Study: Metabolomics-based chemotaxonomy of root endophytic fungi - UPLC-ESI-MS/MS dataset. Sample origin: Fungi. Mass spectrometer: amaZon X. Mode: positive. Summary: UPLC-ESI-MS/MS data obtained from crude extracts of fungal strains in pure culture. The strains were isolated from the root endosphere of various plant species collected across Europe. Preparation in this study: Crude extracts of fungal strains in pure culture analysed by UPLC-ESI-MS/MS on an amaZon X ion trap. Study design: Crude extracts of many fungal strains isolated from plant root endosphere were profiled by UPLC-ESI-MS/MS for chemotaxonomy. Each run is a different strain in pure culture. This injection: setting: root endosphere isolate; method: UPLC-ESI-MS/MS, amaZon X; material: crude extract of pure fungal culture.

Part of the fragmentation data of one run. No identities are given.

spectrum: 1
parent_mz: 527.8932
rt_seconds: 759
mz_array: [341.0861, 395.2987, 397.2565, 412.1286, 413.2532, 415.1404, 416.1973, 444.1797, 455.1423, 456.1689, 458.1647, 481.1815, 483.1404, 486.1558, 487.1819, 488.1187, 504.0823, 504.9306, 505.5052, 505.8407, 506.1699, 506.4294, 507.0758, 507.4645, 507.9292, 509.1455, 510.4346, 525.3009]
intensity_array: [2422, 1105, 4690, 1798, 1199, 1897, 1027, 1075, 1566, 1102, 10000, 1858, 8911, 7349, 2512, 4341, 1059, 2832, 1737, 1759, 2812, 1085, 1860, 1592, 1262, 1819, 1329, 1283]

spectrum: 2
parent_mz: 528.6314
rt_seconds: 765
mz_array: [341.0463, 412.1075, 414.0573, 415.1662, 416.1259, 455.2187, 456.1685, 458.1567, 459.1243, 481.1459, 483.1647, 484.1918, 486.1550, 487.1798, 488.1805, 489.1952, 504.0492, 504.2884, 504.6084, 505.3084, 505.9116, 506.2549, 506.6187, 507.0066, 507.4054, 509.3981, 524.8845, 526.8438]
intensity_array: [1404, 1420, 1091, 1576, 1353, 1937, 1115, 10000, 2323, 1586, 9380, 3091, 8257, 3062, 3169, 1417, 1466, 1342, 1641, 2695, 3450, 1851, 3123, 1716, 2074, 925, 1218, 1001]

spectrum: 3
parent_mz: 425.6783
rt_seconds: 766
mz_array: [168.1525, 169.1155, 182.0334, 229.1773, 231.2005, 243.1069, 244.1005, 245.3054, 257.1110, 267.0827, 283.1080, 284.1590, 301.1721, 316.3177, 325.1356, 336.1611, 338.3254, 365.1546, 382.2714, 389.2507, 391.2620, 392.2695, 393.1806, 396.3995, 406.2966, 407.2327, 408.2357, 410.2517]
intensity_array: [540, 628, 612, 1781, 738, 702, 1345, 659, 626, 794, 795, 728, 604, 603, 1476, 593, 844, 625, 724, 627, 707, 565, 531, 954, 1804, 3723, 10000, 1644]

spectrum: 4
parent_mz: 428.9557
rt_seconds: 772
mz_array: [161.2060, 168.0900, 169.1302, 189.1151, 194.1389, 196.0760, 213.0600, 214.1069, 261.1392, 285.1538, 316.2133, 325.0984, 356.2277, 374.1892, 382.1875, 383.2524, 384.3260, 392.2240, 393.2310, 394.2367, 409.3286, 410.2312, 411.2532, 412.2638, 427.2901]
intensity_array: [345, 1578, 274, 161, 1385, 170, 145, 295, 671, 141, 318, 106, 386, 114, 545, 239, 166, 906, 181, 1188, 165, 3877, 1405, 10000, 158]

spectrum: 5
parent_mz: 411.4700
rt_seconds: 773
mz_array: [170.1110, 173.1135, 175.1199, 189.1649, 191.0772, 195.1285, 201.0765, 213.1240, 214.1015, 215.1249, 229.1348, 231.1281, 243.2125, 267.1630, 268.1213, 269.2672, 295.1799, 309.0969, 323.1770, 327.1357, 369.3796, 375.2874, 382.2170, 384.2552, 392.2548, 393.2966, 394.2671, 395.2994]
intensity_array: [705, 1617, 693, 386, 2627, 449, 615, 1149, 1494, 1343, 547, 649, 576, 1023, 429, 576, 425, 714, 644, 384, 376, 482, 969, 683, 1498, 10000, 9175, 598]

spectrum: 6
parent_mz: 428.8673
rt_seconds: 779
mz_array: [161.1498, 168.1611, 194.0980, 214.1048, 225.0928, 261.1360, 285.1666, 303.0951, 316.1438, 343.2638, 357.2657, 358.2576, 384.2885, 391.2507, 392.3010, 393.3089, 394.2483, 409.2964, 410.2661, 411.3866, 412.2370]
intensity_array: [108, 217, 238, 439, 102, 125, 188, 149, 166, 104, 104, 459, 152, 194, 169, 261, 1135, 570, 1804, 371, 10000]

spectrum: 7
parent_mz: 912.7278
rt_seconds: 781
mz_array: [412.2142, 483.2130, 484.2137, 485.1847, 501.1984, 502.1777, 609.2772, 679.2778, 680.2642, 697.2161, 698.2803, 713.2763, 744.3282, 769.3187, 823.4113, 824.3264, 839.4418, 840.4432, 841.3989, 842.3731, 851.4612, 868.4650, 869.4401, 870.3962, 876.4047, 892.4135, 894.4059, 895.3822]
intensity_array: [399, 1161, 981, 405, 1226, 519, 587, 944, 418, 1139, 455, 413, 815, 404, 975, 390, 782, 884, 10000, 5044, 771, 1355, 4084, 1930, 520, 424, 3672, 1699]

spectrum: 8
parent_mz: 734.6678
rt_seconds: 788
mz_array: [273.0572, 325.1698, 326.1942, 331.1624, 356.1504, 357.1495, 369.1425, 370.1307, 375.1368, 376.1572, 382.1752, 383.1827, 388.1211, 400.1768, 401.1730, 416.2754, 422.2469, 423.2757, 466.2196, 467.1855, 499.3032, 575.1777, 593.2404, 619.1537, 620.1389, 637.1008, 690.2957, 716.2308]
intensity_array: [1611, 6641, 1162, 542, 512, 1035, 5142, 765, 3237, 423, 4661, 1104, 540, 889, 365, 373, 2072, 520, 10000, 2747, 382, 1020, 365, 3630, 1302, 1503, 1121, 531]

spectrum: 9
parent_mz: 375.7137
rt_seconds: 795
mz_array: [157.1190, 159.2082, 195.0200, 199.2085, 207.0251, 209.0693, 210.1491, 211.1717, 221.0744, 222.1165, 223.1722, 225.1294, 234.1477, 235.1476, 237.1749, 249.1337, 250.1178, 251.1838, 252.1316, 263.1727, 264.1867, 277.2020, 291.1680, 292.1846, 293.1904, 305.2226, 341.3594, 359.2344]
intensity_array: [1219, 412, 721, 525, 680, 935, 799, 526, 528, 414, 1390, 547, 424, 521, 494, 10000, 2766, 6079, 1015, 840, 469, 1464, 704, 793, 1848, 898, 395, 1110]

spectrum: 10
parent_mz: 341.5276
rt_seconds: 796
mz_array: [109.1441, 110.0997, 113.1440, 117.0959, 122.1370, 123.1392, 131.1267, 135.0931, 139.1097, 152.9324, 159.2033, 163.1573, 177.1737, 179.1056, 187.1137, 205.1830, 215.1696, 234.7772, 243.2881, 247.2954, 249.1546, 256.0258, 265.1651, 267.2544, 285.2639, 286.2839, 303.9907, 329.2184]
intensity_array: [6846, 403, 529, 438, 480, 2490, 519, 1096, 327, 778, 520, 1606, 306, 523, 634, 334, 805, 316, 313, 331, 447, 333, 359, 2776, 10000, 1473, 337, 536]

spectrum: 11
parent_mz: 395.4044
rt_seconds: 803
mz_array: [185.1504, 199.1716, 201.1036, 211.1660, 215.1273, 227.2294, 237.1632, 241.1763, 251.1806, 252.1827, 253.2072, 267.1950, 269.2057, 270.1581, 271.1593, 283.2370, 293.2021, 294.2298, 297.2321, 307.2430, 308.1755, 311.2223, 312.1765, 325.2035, 335.1986, 337.2751, 377.3140, 378.2869]
intensity_array: [431, 432, 342, 497, 355, 533, 754, 578, 2494, 533, 1125, 527, 3772, 803, 1138, 717, 4270, 1048, 679, 1754, 371, 10000, 2080, 1787, 751, 740, 8857, 2482]

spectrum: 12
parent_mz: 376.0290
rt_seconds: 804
mz_array: [155.1638, 157.1274, 171.1618, 183.1028, 197.1265, 199.1690, 207.1629, 209.1332, 211.1367, 213.1481, 223.1430, 225.1426, 239.2009, 249.1723, 250.1457, 251.1627, 253.1617, 265.0973, 269.2178, 279.2072, 283.2460, 291.1610, 293.2213, 297.2287, 305.2074, 307.2090, 321.2410, 335.2505]
intensity_array: [1081, 2715, 1461, 1653, 1075, 1187, 834, 1403, 1547, 950, 2920, 3235, 743, 8691, 3525, 7485, 2549, 987, 1344, 1083, 1318, 1116, 10000, 1219, 756, 1224, 895, 820]

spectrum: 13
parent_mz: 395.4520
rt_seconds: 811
mz_array: [199.1826, 211.1707, 215.1278, 227.1360, 237.0924, 241.1663, 251.1680, 252.2211, 253.1635, 267.2106, 269.1874, 270.2046, 271.2514, 283.1646, 293.2291, 294.1760, 297.2521, 307.2306, 311.2156, 312.2265, 313.2174, 325.1854, 326.2289, 335.2153, 337.2364, 339.2330, 377.3120, 378.2863]
intensity_array: [503, 575, 473, 819, 595, 1168, 2634, 688, 942, 677, 3503, 1318, 1185, 1042, 3538, 776, 1121, 1636, 10000, 2207, 459, 1566, 524, 521, 613, 490, 8330, 3369]

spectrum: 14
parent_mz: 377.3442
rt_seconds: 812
mz_array: [142.1306, 157.1732, 158.1346, 159.1402, 160.1269, 171.1395, 172.1361, 183.1134, 185.1835, 195.1082, 197.1496, 199.1629, 209.1436, 211.1409, 223.1362, 225.1251, 237.1541, 249.1432, 250.1841, 251.1749, 252.1405, 253.1772, 277.2046, 283.2036, 293.1835, 294.1703, 297.2189, 307.2064]
intensity_array: [1606, 6592, 1038, 10000, 1110, 9541, 1004, 2340, 2388, 1136, 5068, 1510, 1824, 2683, 2140, 1219, 1289, 6543, 2490, 7974, 1677, 6060, 1021, 1130, 8472, 1790, 1215, 2029]

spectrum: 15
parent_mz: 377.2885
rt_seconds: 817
mz_array: [142.0676, 157.1187, 158.1662, 159.1467, 171.1066, 183.0655, 185.1190, 195.0854, 197.1388, 209.1584, 211.1014, 213.1916, 223.1400, 225.1476, 227.1930, 237.1664, 249.1315, 250.1110, 251.1626, 252.1494, 253.1448, 279.2028, 283.1536, 293.2012, 294.1539, 307.2253, 308.2286, 335.2389]
intensity_array: [2600, 6133, 1663, 6558, 10000, 2920, 1473, 1418, 3704, 2053, 2900, 1516, 3896, 1671, 1101, 1159, 2474, 1411, 7251, 1627, 7617, 1433, 1117, 9233, 1418, 2581, 1206, 1104]

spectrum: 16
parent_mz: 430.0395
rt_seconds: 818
mz_array: [168.1261, 214.0785, 215.1728, 231.1107, 269.1414, 287.1951, 316.1989, 340.2254, 341.1624, 358.2343, 359.1913, 382.2381, 384.2364, 388.2285, 392.2429, 393.3110, 394.2979, 395.3191, 410.2334, 411.3204, 412.2532, 413.2483]
intensity_array: [178, 307, 152, 105, 114, 218, 319, 148, 102, 249, 171, 162, 126, 184, 232, 737, 1165, 411, 268, 1620, 10000, 2341]

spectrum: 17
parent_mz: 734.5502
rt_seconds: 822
mz_array: [273.0353, 325.1744, 326.1860, 331.1748, 369.1551, 370.1531, 375.1296, 376.1510, 383.1277, 388.0675, 422.2660, 423.2679, 466.2338, 467.2237, 575.1464, 576.1774, 593.2281, 594.1152, 619.1833, 620.1665, 621.1965, 632.2491, 636.6216, 637.1289, 638.1393, 639.1130, 690.2308, 731.3087]
intensity_array: [406, 3140, 751, 1040, 3533, 878, 2915, 416, 175, 205, 2832, 732, 10000, 2328, 290, 212, 359, 168, 8359, 2659, 238, 174, 175, 5664, 1721, 201, 516, 182]

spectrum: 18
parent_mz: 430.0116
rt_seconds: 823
mz_array: [168.1014, 194.1488, 214.1438, 261.1326, 316.1478, 340.2668, 356.2867, 358.2047, 384.3221, 388.2468, 393.3370, 394.2579, 395.3622, 410.2813, 411.3641, 412.2477, 413.2447]
intensity_array: [335, 167, 387, 218, 148, 120, 137, 385, 106, 106, 518, 909, 156, 607, 1109, 10000, 2445]

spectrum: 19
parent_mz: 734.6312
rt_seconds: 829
mz_array: [325.1684, 331.1132, 369.1239, 370.1396, 375.1378, 382.2162, 422.2618, 423.2932, 466.2142, 467.2440, 593.1700, 619.1548, 620.1830, 621.1490, 629.3820, 630.4556, 637.1442, 638.1853, 690.2371, 691.2260, 714.4511, 715.4994, 716.2675, 718.3980, 729.4203, 730.3885, 731.9882, 732.3967]
intensity_array: [2654, 630, 3164, 954, 1921, 529, 2646, 782, 10000, 3103, 707, 6001, 2308, 1024, 1271, 528, 4998, 1667, 833, 716, 1714, 2156, 737, 529, 577, 1526, 991, 4136]

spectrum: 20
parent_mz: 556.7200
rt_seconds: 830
mz_array: [245.0915, 256.2537, 271.2957, 282.3395, 284.2855, 298.2637, 299.2748, 300.3006, 301.3224, 317.0515, 371.1981, 423.1432, 439.2594, 455.3274, 458.2359, 487.1582, 502.5224, 511.3882, 520.5627, 521.3190, 521.5463, 535.3907, 537.3272, 538.4983, 539.3231, 539.5165, 540.4355, 555.1262]
intensity_array: [530, 417, 714, 864, 380, 4058, 1260, 7593, 1105, 607, 687, 397, 392, 444, 429, 400, 850, 547, 3687, 815, 433, 608, 1194, 10000, 2454, 1079, 630, 444]

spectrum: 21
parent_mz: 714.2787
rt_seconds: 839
mz_array: [225.0887, 325.1795, 326.1952, 338.1812, 341.2411, 369.2425, 382.1651, 383.1927, 392.3872, 425.1709, 426.1247, 427.1566, 479.3402, 481.2234, 596.1562, 610.2436, 668.3665, 669.3365, 694.3752, 695.3755, 696.2385, 696.5267, 697.2391, 708.4055, 708.9513, 709.4158, 711.5271, 712.3881]
intensity_array: [358, 6245, 706, 413, 456, 367, 9868, 1134, 384, 767, 10000, 1539, 690, 449, 475, 680, 1621, 1182, 977, 1130, 443, 410, 403, 1023, 520, 813, 1447, 1370]

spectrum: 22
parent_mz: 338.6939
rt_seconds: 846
mz_array: [111.1468, 122.9900, 142.0715, 147.0844, 149.1586, 150.0950, 154.1599, 171.9907, 177.2093, 191.2337, 192.1465, 193.1774, 205.1745, 212.2523, 221.2338, 223.2039, 238.3031, 254.2234, 261.1154, 268.2304, 298.1155, 303.3144, 304.3194, 320.3403, 321.2794, 322.0180, 322.2908, 333.1482]
intensity_array: [588, 610, 1062, 794, 1587, 793, 710, 756, 1019, 1118, 635, 762, 906, 759, 771, 1136, 969, 1648, 639, 854, 834, 10000, 4724, 1086, 7881, 1353, 3203, 836]

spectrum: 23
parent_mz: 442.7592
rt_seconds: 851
mz_array: [185.1212, 259.1306, 261.1025, 264.2498, 265.2944, 301.1487, 306.2718, 315.2333, 320.3052, 334.2383, 335.1573, 336.2629, 338.3181, 352.3248, 353.3790, 356.3318, 360.1434, 381.3451, 384.1888, 398.2627, 405.2064, 422.2668, 423.1606, 423.3631, 424.3383, 425.1487, 425.3918, 426.1692]
intensity_array: [2571, 2759, 6196, 2991, 8379, 3130, 2551, 3015, 3406, 5537, 2603, 5322, 5664, 9097, 6387, 2930, 10000, 2515, 5933, 6577, 3193, 2861, 8452, 2527, 5664, 3425, 4260, 6050]

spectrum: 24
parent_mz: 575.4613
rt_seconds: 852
mz_array: [263.2343, 299.1695, 300.1425, 302.2104, 325.1249, 333.2117, 343.1206, 344.1818, 376.2219, 393.1841, 394.2141, 405.3940, 447.3933, 448.2370, 461.2630, 463.2466, 464.2940, 465.2595, 503.3386, 518.4851, 529.2766, 547.1810, 555.4562, 556.3407, 557.2163, 558.3499, 559.2898, 573.4258]
intensity_array: [277, 10000, 2054, 380, 460, 349, 4373, 754, 378, 517, 313, 523, 292, 272, 375, 1688, 944, 279, 421, 446, 456, 353, 411, 594, 569, 778, 324, 1152]

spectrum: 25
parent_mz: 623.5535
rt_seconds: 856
mz_array: [299.1782, 300.1973, 301.2254, 335.1649, 343.1732, 344.1559, 345.1921, 561.3151, 579.2697, 604.5986, 605.3745, 606.3293, 607.3929, 619.3793, 620.4302, 621.4347]
intensity_array: [5010, 905, 108, 181, 10000, 1779, 202, 215, 127, 141, 191, 256, 197, 221, 102, 531]

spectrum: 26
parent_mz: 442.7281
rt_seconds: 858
mz_array: [128.0379, 161.0600, 215.1192, 217.1474, 225.0795, 227.1045, 235.0124, 243.1190, 261.0815, 264.2752, 285.2286, 314.2686, 325.0900, 327.2685, 329.1419, 342.0777, 346.2833, 353.0494, 360.1837, 390.1393, 397.2696, 406.1819, 408.2220, 413.0842, 423.2776, 424.3128, 425.1860, 426.3060]
intensity_array: [2423, 1505, 1697, 1718, 1705, 2395, 1752, 2340, 3047, 2793, 1337, 1399, 2654, 1481, 1636, 3057, 1703, 1869, 10000, 1814, 2568, 1621, 1910, 1416, 6904, 4673, 4404, 5420]

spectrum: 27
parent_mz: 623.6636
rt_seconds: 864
mz_array: [227.1573, 291.2719, 299.2020, 300.1943, 315.1931, 325.1631, 327.1333, 335.2212, 343.1905, 344.1586, 345.2307, 429.3702, 473.2484, 474.2668, 517.2869, 561.2985, 575.4552, 576.5128, 578.6150, 579.0293, 579.3054, 580.2493, 604.3164, 605.3108, 605.4808, 606.4443, 607.3610, 621.4871]
intensity_array: [603, 1094, 6143, 1006, 472, 486, 659, 2041, 10000, 1102, 693, 862, 1018, 676, 790, 1497, 2693, 1115, 490, 455, 3533, 1290, 1199, 889, 526, 515, 798, 1193]

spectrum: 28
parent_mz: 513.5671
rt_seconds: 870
mz_array: [159.0395, 283.2468, 305.6785, 327.1985, 328.1928, 343.1813, 354.3455, 369.0531, 381.2260, 408.9302, 414.3066, 436.0864, 442.3343, 453.3981, 454.2867, 467.9606, 469.1291, 471.1790, 483.2665, 490.1137, 493.1996, 494.3475, 495.0267, 495.2280, 495.5237, 496.4533, 510.9319, 511.5760]
intensity_array: [2371, 7518, 2529, 7233, 1809, 3154, 1938, 1840, 4701, 2418, 2099, 2493, 1790, 3404, 2808, 1844, 5045, 1774, 2233, 2656, 1989, 10000, 2976, 2622, 3947, 4873, 2127, 4787]

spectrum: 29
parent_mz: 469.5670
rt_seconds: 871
mz_array: [239.1629, 270.2556, 281.2719, 283.2514, 300.6984, 306.1785, 310.3050, 325.1393, 326.0531, 339.1550, 342.2022, 359.2280, 368.3473, 369.0431, 384.2405, 406.2234, 408.2862, 412.2070, 423.2526, 424.1780, 425.2999, 432.1469, 439.4203, 450.3380, 451.2660, 452.2011, 453.0930, 453.2937]
intensity_array: [2771, 10000, 2449, 3225, 4419, 2318, 3689, 2050, 3516, 3528, 2676, 3555, 4626, 2336, 4333, 2932, 2598, 4363, 3357, 2158, 5381, 2113, 3757, 4915, 8696, 2810, 3796, 2898]

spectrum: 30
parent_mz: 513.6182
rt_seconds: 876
mz_array: [277.1879, 283.1912, 327.1703, 328.1909, 375.2093, 395.2666, 396.8348, 424.3032, 425.1065, 440.2268, 442.3517, 444.0649, 457.3127, 460.2094, 467.8466, 468.2896, 469.1951, 472.1525, 474.1038, 477.2986, 478.2415, 490.2390, 491.9699, 494.1962, 495.0055, 495.3219, 496.1379, 497.0250]
intensity_array: [2861, 3376, 6470, 3115, 2321, 3396, 2271, 2444, 2666, 7212, 2025, 10000, 2678, 2766, 2271, 6318, 7437, 3521, 3416, 2551, 2673, 2625, 2659, 2457, 2651, 3865, 2100, 3115]
